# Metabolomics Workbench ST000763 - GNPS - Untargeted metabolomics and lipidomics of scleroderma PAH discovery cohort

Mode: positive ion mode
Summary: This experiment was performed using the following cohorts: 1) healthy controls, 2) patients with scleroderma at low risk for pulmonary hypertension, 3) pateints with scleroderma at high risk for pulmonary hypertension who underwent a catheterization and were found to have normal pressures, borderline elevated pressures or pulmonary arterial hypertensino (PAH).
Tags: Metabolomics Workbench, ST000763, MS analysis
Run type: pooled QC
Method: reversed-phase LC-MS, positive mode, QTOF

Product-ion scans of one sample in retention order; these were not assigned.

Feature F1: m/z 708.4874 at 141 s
strong (>30%): 650.4386
medium (5-30%): 184.0729 525.3571 546.3465 588.4867 648.3474 649.3468
weak (<5%): 100.1101 305.2330 306.2392 327.2271 524.3708 626.4365 648.1415 648.2855 648.3987 648.5311 649.3926

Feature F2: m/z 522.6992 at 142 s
strong (>30%): 184.0766 504.4154 505.4218
medium (5-30%): 104.1067 104.1135 277.1720 280.2316 459.2368 469.4077 491.7978 500.8029 504.3609
weak (<5%): 136.9357

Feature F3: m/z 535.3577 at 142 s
strong (>30%): 535.3549
medium (5-30%): 104.1107 490.3180 506.3552 524.3668
weak (<5%): 184.0733 240.1010 251.0478 341.3048 356.2018 363.1624 475.2753 475.3047 487.2766 506.3789 524.3879 526.3396 526.3613

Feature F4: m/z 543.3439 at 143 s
strong (>30%): 543.3442
medium (5-30%): 104.1076 506.3596 513.8072
weak (<5%): 162.9460 240.1012 316.9508 321.2394 323.2284 341.3047 447.2162 447.2901 459.2144 484.2656 503.2416 504.8017 506.2926 541.6088

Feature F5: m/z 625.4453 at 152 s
strong (>30%): 625.4468
weak (<5%): 59.0642 100.1122 184.0669 186.0786 370.1177 503.1588 507.3319 526.3903 563.3339 564.1824 565.2490 565.3409 565.3754 565.3950 590.4800 607.4415 608.4559

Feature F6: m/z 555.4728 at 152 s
strong (>30%): 555.4689
medium (5-30%): 59.0638 497.2784
weak (<5%): 88.1246 100.1144 378.3227 438.3937 453.3683 493.1906 495.2787 495.2897 495.3134 495.3683 497.3153 519.4144 520.4698 538.3448

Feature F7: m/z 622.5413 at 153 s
strong (>30%): 184.0727 622.5384
medium (5-30%): 100.1125 559.4667 562.3267 562.3790
weak (<5%): 125.0010 165.0894 279.2326 280.2308 429.3864 459.2167 505.4181 523.4418 562.4037 569.4666 577.4722 587.4713

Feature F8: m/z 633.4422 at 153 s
strong (>30%): 633.4426
medium (5-30%): 59.0636 616.1771
weak (<5%): 337.2055 353.1961 355.2153 498.1407 534.2820 534.3554 548.3824 570.3517 571.1620 573.2957 615.1790 615.4068 615.4442 616.1359 631.4326

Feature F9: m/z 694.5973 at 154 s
strong (>30%): 694.5939
medium (5-30%): 100.1131 579.5338
weak (<5%): 83.0883 184.0742 279.2325 315.2565 577.4781 595.4922 634.4398 634.4670 677.3986

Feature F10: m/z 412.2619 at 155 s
strong (>30%): 100.1134
medium (5-30%): 59.0644 83.0868
weak (<5%): 55.0576 88.1143 237.1587 313.1429 395.2545

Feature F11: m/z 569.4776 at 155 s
strong (>30%): 509.2868 534.4609 569.4816
medium (5-30%): 59.0639 100.1137 109.0669 279.2262 279.2624 449.2932 498.4160 509.2475 509.3568 515.4276 516.4442 516.4702 551.4482 551.4785 552.4778

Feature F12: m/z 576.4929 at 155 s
strong (>30%): 531.2739 558.4577
medium (5-30%): 100.1130 101.1106 184.0800 321.2115 390.3458 403.3595 404.3527 461.3623 462.3587 516.3203 540.4534 558.3569 558.4761
weak (<5%): 108.0896 133.0644 354.3288
